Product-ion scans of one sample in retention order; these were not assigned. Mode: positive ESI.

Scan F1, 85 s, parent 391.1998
102.0249 43
116.0444 95
150.0687 116
164.0843 144
194.0631 54
194.1023 58
198.0917 56
210.0926 44
212.1103 129
216.1059 154
229.1328 50
230.1221 999
231.1238 97
242.0851 62
248.1320 42
307.1537 283
308.1590 41
309.1678 170
337.1657 52
355.1774 357
357.1898 72
373.1870 65

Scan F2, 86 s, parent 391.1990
116.0459 115
150.0685 136
159.0531 44
164.0846 100
180.0808 62
194.0971 101
198.0942 53
210.0944 50
212.1107 154
216.1048 253
229.1369 75
230.1214 999
231.1239 148
242.0865 43
248.1375 88
307.1514 404
309.1665 120
339.1819 74
355.1769 206
356.1802 46
357.1890 49
373.1876 44

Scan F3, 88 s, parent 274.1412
84.0494 46
131.0334 66
132.0426 64
134.0365 40
146.0472 61
158.0497 276
159.0558 430
160.0616 65
171.0567 53
172.0653 108
184.0655 47
185.0878 61
188.0511 78
227.0977 48
228.1017 53
228.1324 311
238.1184 47
256.1297 999
257.1333 143
274.1401 425

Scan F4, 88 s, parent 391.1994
116.0446 109
150.0681 71
156.0419 43
164.0860 83
170.0598 63
182.0962 40
198.0937 53
212.1088 181
216.1048 175
229.1367 72
230.1218 999
231.1265 137
242.0890 42
248.1349 54
307.1538 354
308.1595 77
309.1671 160
339.1848 54
355.1763 347
356.1807 49
373.1865 45

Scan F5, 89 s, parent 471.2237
86.0649 60
110.0419 43
112.0615 49
124.9903 51
127.0076 65
129.0741 57
167.0053 148
184.0365 59
184.0685 52
288.1039 42
350.1425 53
351.1263 137
352.1273 44
368.1547 999
369.1577 237
370.1515 88
395.1388 40
410.2141 91
411.2213 70
427.2299 821
428.2337 143
429.2298 56

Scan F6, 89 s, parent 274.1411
84.0505 49
131.0347 102
132.0457 65
134.0352 107
146.0430 74
158.0484 399
159.0569 494
160.0615 45
170.0479 94
171.0539 45
172.0648 115
184.0664 97
185.0890 69
209.0899 41
227.1006 115
228.1313 464
229.1363 87
256.1301 999
257.1341 73
274.1406 460

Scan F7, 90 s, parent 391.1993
86.0676 61
116.0426 83
150.0679 102
164.0852 186
194.0966 66
212.1079 275
213.1147 56
214.1285 51
216.1046 85
229.1386 85
230.1217 999
231.1269 186
242.0854 85
248.1340 95
307.1531 363
308.1549 68
309.1677 178
339.1866 53
355.1770 345
356.1799 79
357.1911 63
373.1842 128

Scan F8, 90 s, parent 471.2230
70.0328 48
72.0494 52
111.0276 48
127.0056 48
139.0058 45
156.0536 51
157.1112 50
167.0060 298
184.0701 71
185.0804 100
186.0840 55
333.1162 84
350.1449 53
351.1299 190
368.1541 999
369.1574 215
370.1511 46
410.2131 148
411.2105 46
427.2312 532
428.2303 190
429.2304 71

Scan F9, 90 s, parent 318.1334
131.0350 67
158.0490 129
159.0560 167
172.0645 73
228.1331 310
229.1334 42
256.1295 999
257.1324 135
274.1400 501
275.1436 42

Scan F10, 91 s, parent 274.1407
105.0419 75
118.0380 84
129.0765 82
130.0405 61
131.0341 50
134.0373 95
146.0379 56
158.0489 256
159.0572 370
160.0644 71
170.0467 50
172.0635 124
186.0853 80
188.0854 119
200.0767 63
209.0854 70
227.1002 138
228.1328 459
238.1169 76
256.1285 999
257.1320 149
274.1423 557

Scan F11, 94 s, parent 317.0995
84.0487 97
110.0366 88
129.0767 55
131.0342 195
132.0497 54
144.0379 47
145.0530 93
158.0494 367
158.0740 50
159.0563 484
172.0622 126
198.0868 54
216.0840 49
226.0708 48
228.1341 367
229.1328 66
238.1181 54
256.1292 999
257.1326 202
273.1045 85
274.1399 590
275.1471 178

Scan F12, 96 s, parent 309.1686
94.0356 257
107.0454 43
204.1198 76
220.1147 44
222.1308 483
223.1338 78
230.1371 61
247.1641 206
248.1483 159
265.1765 999
266.1787 118

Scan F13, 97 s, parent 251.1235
79.0228 61
103.0261 149
105.0142 52
105.0413 999
106.0457 87
119.0585 45
132.0196 55
146.0388 49
170.0748 64
192.0825 177
206.1016 46
216.0836 90
220.0776 42

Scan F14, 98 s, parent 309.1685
94.0361 398
106.0365 41
107.0447 48
204.1195 94
220.1148 61
222.1311 525
223.1354 52
230.1377 63
247.1635 210
248.1488 171
265.1766 999
266.1783 107

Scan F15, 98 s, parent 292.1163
91.0246 59
118.0394 54
119.0224 74
130.0401 94
132.0547 102
136.0510 251
144.0569 115
146.0357 544
147.0408 46
158.0720 66
159.0694 150
170.0388 110
170.0740 70
186.0706 100
188.0505 999
188.0867 299
189.0533 107
205.0789 63
216.0822 57
242.0648 48

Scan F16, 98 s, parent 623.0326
287.9343 39
289.9309 51
331.9447 81
351.9499 61
393.9628 199
413.9721 120
415.9664 133
455.9809 146
457.9761 55
475.9872 171
477.9857 349
540.0025 904
541.0059 89
558.0148 264
623.0312 999

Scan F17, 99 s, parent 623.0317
289.9311 47
331.9428 92
351.9522 53
393.9620 147
395.9586 41
413.9691 85
415.9653 102
455.9822 136
457.9774 39
475.9888 163
477.9847 301
540.0033 778
541.0084 73
558.0145 261
623.0321 999

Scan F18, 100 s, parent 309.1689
94.0356 266
95.0363 45
105.0413 113
106.0398 81
108.0515 44
146.0734 52
204.1177 97
220.1155 88
222.1307 554
223.1362 95
230.1350 70
247.1637 248
248.1488 290
249.1543 67
265.1761 999
266.1779 144

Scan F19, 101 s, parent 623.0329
289.9297 65
331.9442 96
351.9486 67
353.9456 43
393.9624 178
413.9699 147
415.9667 103
455.9819 139
457.9745 64
475.9893 209
477.9839 328
540.0031 921
541.0052 99
558.0172 294
623.0326 999

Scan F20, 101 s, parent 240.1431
67.0222 74
79.0213 64
96.0149 206
96.0537 68
106.0387 91
114.0279 999
126.0292 810
128.0455 73
138.0678 95
146.0723 70
149.0975 232
150.0325 72
152.1209 677
153.1207 100
164.0828 75
180.1141 72
192.0848 68
194.1329 451
196.1498 89
205.1171 66
212.1456 154
240.1425 676

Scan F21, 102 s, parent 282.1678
70.0322 49
84.0514 76
95.0315 498
97.0453 63
107.0306 152
109.0355 120
110.0428 308
122.0455 251
124.0608 999
125.0617 170
126.0015 52
150.9819 48
152.0364 63
155.0556 46
156.0549 59
165.0807 67
186.0778 63
207.1301 64
237.1402 59
238.0931 51
238.1762 62
282.1656 96

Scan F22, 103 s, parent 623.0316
269.9238 40
331.9424 83
351.9504 81
393.9619 163
413.9702 119
415.9643 103
455.9827 181
457.9775 51
475.9889 204
477.9853 277
478.9863 39
540.0027 828
541.0037 81
558.0142 228
623.0311 999

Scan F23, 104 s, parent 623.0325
269.9229 59
287.9336 43
289.9315 49
329.9465 44
331.9416 109
351.9505 63
393.9616 226
395.9602 52
413.9692 113
415.9647 128
455.9821 161
457.9763 48
475.9882 186
477.9848 312
540.0042 870
541.0078 76
558.0148 248
623.0321 999

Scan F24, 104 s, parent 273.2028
84.0504 487
96.0496 105
98.0683 401
99.0716 43
113.0799 45
114.0647 145
128.0451 134
130.0600 140
142.0621 999
143.0640 58
146.0377 52
159.0895 144
210.1673 66

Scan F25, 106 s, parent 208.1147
79.0223 45
103.0263 143
105.0418 999
136.0744 52
148.0883 186
151.0995 77

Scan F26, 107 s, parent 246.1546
84.0501 62
84.9980 999
86.0015 67
86.0665 202
129.0777 71
130.9917 116
132.0544 53
132.9684 46
133.9771 69
141.0776 57
144.0762 86
150.9849 61
156.0788 119
187.0754 124
192.9792 54
201.1036 63
220.9918 57

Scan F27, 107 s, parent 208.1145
77.0076 42
79.0228 64
103.0262 126
105.0417 999
107.0460 68
148.0879 172
190.1028 45
208.1143 66

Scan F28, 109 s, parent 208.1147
79.0242 46
103.0253 168
105.0419 999
106.0374 182
107.0455 440
108.0499 74
120.0538 43
148.0886 151
162.1038 42
190.1018 293
208.1140 538

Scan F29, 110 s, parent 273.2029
70.0335 139
84.0501 255
86.0666 84
98.0673 215
118.0379 108
120.0557 122
128.0450 107
129.0786 176
130.0605 116
132.0547 198
142.0370 89
142.0621 270
144.0558 121
146.0362 739
147.0411 118
155.0585 80
159.0670 159
159.0899 82
172.0848 303
188.0499 999
189.0556 91
214.1243 92

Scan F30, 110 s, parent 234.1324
105.0421 13
132.0548 129
133.0637 258
134.0674 31
145.0747 12
146.0722 21
147.0807 17
154.0612 11
216.1196 13
234.1319 999

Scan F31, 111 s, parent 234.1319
84.9298 12
120.0526 13
132.0561 126
133.0635 300
134.0704 36
146.0720 85
147.0797 22
234.1325 999

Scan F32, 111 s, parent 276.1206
70.0326 61
91.0239 59
116.0436 52
118.0379 157
120.0534 145
126.0017 60
130.0410 94
130.0634 52
132.0542 118
144.0589 157
146.0367 737
146.0722 46
147.0398 51
159.0685 120
169.1117 48
170.0370 108
171.0457 44
188.0503 999
189.0538 49
192.0814 124
200.1343 53
205.0777 53

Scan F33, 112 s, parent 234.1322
91.0236 15
132.0560 126
133.0632 296
134.0685 39
146.0734 42
147.0794 19
234.1318 999

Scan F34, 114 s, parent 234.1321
119.0588 13
131.0394 21
132.0558 122
133.0631 293
134.0663 47
146.0375 12
146.0727 34
147.0804 12
159.0324 18
177.0267 12
187.0286 15
216.1217 14
234.1321 999

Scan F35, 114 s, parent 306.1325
74.0288 50
114.0294 49
118.0369 74
130.0398 53
132.0535 53
144.0567 203
146.0364 396
159.0690 171
170.0382 56
188.0497 999
189.0555 110
205.0786 86
245.0774 45

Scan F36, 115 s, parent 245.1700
69.0363 95
84.0508 55
84.9980 999
86.0000 53
86.0656 762
132.0770 63
144.0784 121
151.0346 41
187.0574 62
187.0772 72

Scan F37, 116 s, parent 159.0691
91.0244 896
104.0236 46
117.0298 288
118.0385 999
119.0367 45
159.0696 526

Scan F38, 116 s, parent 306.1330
86.0676 40
110.0457 40
118.0388 66
129.0779 59
130.0395 93
132.0558 63
144.0586 175
146.0366 287
159.0704 99
160.0707 44
170.0378 49
188.0500 999
189.0540 60
205.0771 72
230.1365 67
245.0774 53

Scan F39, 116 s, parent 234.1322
84.0501 17
100.9537 17
105.0432 17
127.0079 27
132.0557 111
133.0640 232
134.0690 26
144.0571 17
146.0718 44
150.0469 26
155.0454 29
159.0337 60
160.0351 28
161.0718 18
173.0618 17
187.0289 32
205.0672 17
216.1205 18
234.1321 999

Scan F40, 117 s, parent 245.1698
69.0370 69
84.0509 124
84.9977 910
86.0027 51
86.0666 999
132.0764 77
144.0774 60
150.0322 56
187.0751 79
197.0265 46
243.0948 41

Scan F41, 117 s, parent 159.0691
91.0247 823
104.0216 45
117.0310 349
118.0383 999
159.0692 554

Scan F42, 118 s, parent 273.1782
70.0329 107
85.0580 43
110.0449 48
112.0578 79
120.0519 95
124.0505 46
129.0772 48
130.0608 270
147.0901 54
155.0569 64
172.0864 999
177.1299 57
200.1324 75
214.1253 468
215.1334 50
225.1498 49
229.0558 185
230.0660 84
230.1344 61
256.1474 223
257.1462 49
273.1763 368

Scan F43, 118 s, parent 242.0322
69.0369 66
84.0481 98
84.9976 42
86.0664 435
112.0156 44
117.0311 51
118.0407 47
122.0381 84
137.0224 82
148.0157 152
149.0220 60
150.0307 999
151.0332 80
162.0331 228
179.9905 532
180.9968 81
194.0280 61
196.0234 731
215.0894 45

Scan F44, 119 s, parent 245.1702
69.0373 133
84.9983 872
86.0666 999
105.0412 102
132.0768 62
144.0792 52
151.0338 106
184.0589 44
187.0779 103
200.0950 50

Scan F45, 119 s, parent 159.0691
91.0244 637
117.0304 361
118.0389 999
159.0684 572

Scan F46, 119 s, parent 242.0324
84.0502 90
84.9978 57
86.0659 288
106.0363 48
122.0396 48
123.0139 48
135.9950 86
148.0149 91
150.0325 999
162.0316 193
166.0272 105
171.0133 54
179.9910 471
180.9999 66
187.0580 86
194.0265 75
196.0244 499
197.0221 95
215.0913 83
224.0175 79
224.0635 46
228.0609 52

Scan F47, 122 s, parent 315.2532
96.0503 68
110.0441 58
114.0642 259
120.0574 41
142.0620 999
143.0669 67
144.1132 120

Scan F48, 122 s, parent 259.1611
84.0514 52
86.0298 316
86.0655 57
98.0319 130
105.0408 58
127.0080 70
128.0560 169
130.9765 50
136.0596 41
139.0095 47
146.0682 88
147.0562 48
154.1000 999
155.1017 50
162.0394 41
171.0727 41
175.0103 55
185.0767 54
199.0648 45
200.1097 689
201.1097 84

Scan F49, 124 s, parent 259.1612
69.0371 65
84.0146 44
84.0491 55
85.0496 48
86.0294 363
87.0319 43
91.0233 59
95.0548 58
98.0309 60
110.0437 111
111.0287 54
112.0470 72
115.0249 43
121.0379 55
128.0564 138
129.0426 46
129.0763 60
146.0683 158
154.0997 999
155.1024 133
200.1095 634
200.9841 56

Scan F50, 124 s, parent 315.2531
70.0326 73
84.0513 148
86.0665 48
91.0235 49
96.0516 64
110.0404 53
114.0643 271
115.0633 45
116.0425 64
128.0117 46
129.0813 52
130.0385 56
142.0619 999
144.1106 53
150.0428 46
170.0532 45
189.1435 45
210.1646 51
252.0622 46
254.0909 65
256.1253 59
256.1758 55

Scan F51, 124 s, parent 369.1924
70.0322 113
84.0132 236
84.0500 269
86.0659 132
110.0427 116
120.0546 196
127.0635 107
129.0765 999
181.0408 209
199.0489 95
209.0398 91
209.1106 95
211.0720 96
214.0675 103
222.1061 99
223.0750 144
234.1288 126
237.1048 170
238.0853 105
240.1198 270
265.0809 553
268.1879 155

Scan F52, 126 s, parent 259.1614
84.0499 41
86.0289 178
86.0657 42
93.0392 41
98.0337 50
112.0483 62
120.0534 48
121.0401 78
128.0562 249
139.0526 42
146.0681 247
149.0383 40
154.0991 999
155.1023 45
200.1079 661
201.1128 67
259.1615 68

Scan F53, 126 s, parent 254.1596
69.0372 45
82.0332 115
83.0386 42
84.0498 81
86.0656 59
105.0409 68
112.0482 46
128.0446 334
129.0746 48
140.0457 999
141.0471 62
147.0921 44
152.0833 45
165.0489 73
166.0533 45
166.1370 501
182.0760 82
193.0667 56
208.0933 188
208.1525 103
211.1296 42
254.1593 974

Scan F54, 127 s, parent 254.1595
70.0329 40
82.0339 101
84.0496 53
95.0587 41
99.0532 44
105.0418 75
110.0423 64
127.0880 61
128.0455 252
129.0762 95
140.0459 999
141.0464 53
165.0462 46
166.1371 438
167.0464 45
193.0688 41
208.1504 165
254.1603 783

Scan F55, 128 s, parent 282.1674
110.0435 127
209.1462 47
221.1462 74
236.1590 999
237.1601 114
282.1671 103

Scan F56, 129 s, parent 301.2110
70.0330 116
84.0504 511
86.0638 73
97.0467 94
100.0472 443
105.0429 50
110.0432 95
112.0584 101
114.0748 242
116.0439 163
120.0546 73
128.0452 999
129.0480 73
130.0713 576
143.1064 111
158.0717 213
158.0932 111
159.0716 57
175.0967 269
196.1504 66
242.1591 58
301.2123 111

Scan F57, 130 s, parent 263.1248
70.0319 55
72.0499 51
84.0494 50
86.0663 47
93.0388 43
103.0262 74
109.0753 41
110.0438 56
116.0425 175
120.0545 999
160.0513 54
162.1067 45
166.0626 41
172.0811 53
185.0754 43
201.0817 158
202.0820 44
219.0954 75

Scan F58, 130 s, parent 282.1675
110.0439 132
165.0806 44
209.1458 45
221.1469 71
236.1592 999
237.1610 116
282.1675 99

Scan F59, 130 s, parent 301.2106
70.0324 290
84.0507 485
96.0152 96
98.0690 70
100.0458 245
105.0411 82
110.0434 199
112.0567 112
113.0775 62
114.0756 135
116.0442 104
128.0459 999
129.0475 63
129.0754 103
130.0719 214
156.0470 63
158.0684 183
158.0963 104
159.0992 75
175.0968 233
196.0447 70
243.0520 66

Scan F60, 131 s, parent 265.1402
72.0480 228
103.0251 101
104.0330 47
110.0446 41
116.0430 140
120.0539 999
121.0574 97
166.0645 59

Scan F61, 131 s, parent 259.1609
86.0300 113
86.0668 67
98.0313 403
111.0298 64
112.0489 48
125.0704 271
128.0565 247
146.0687 182
154.0994 999
155.1037 70
200.1090 880
201.1103 93
259.1605 86

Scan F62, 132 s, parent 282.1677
110.0439 139
127.0855 41
165.0797 43
221.1470 81
236.1592 999
237.1618 107
282.1668 85

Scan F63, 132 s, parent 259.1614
86.0298 107
86.0657 42
98.0312 370
112.0482 60
125.0703 231
128.0562 188
146.0683 209
154.0996 999
155.1023 65
200.1087 828
201.1136 59
259.1625 65

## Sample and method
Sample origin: Lepiota spheniscuspora
Acquired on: impact HD
Study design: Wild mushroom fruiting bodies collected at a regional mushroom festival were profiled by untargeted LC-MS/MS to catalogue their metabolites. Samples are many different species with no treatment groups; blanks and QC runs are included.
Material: mushroom fruiting body tissue
Setting: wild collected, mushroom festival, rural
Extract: methanol
Project: Mount Pisgah Mushrooms 2019 Samples
Keywords: Mushrooms, Mount Pisgah
Accession: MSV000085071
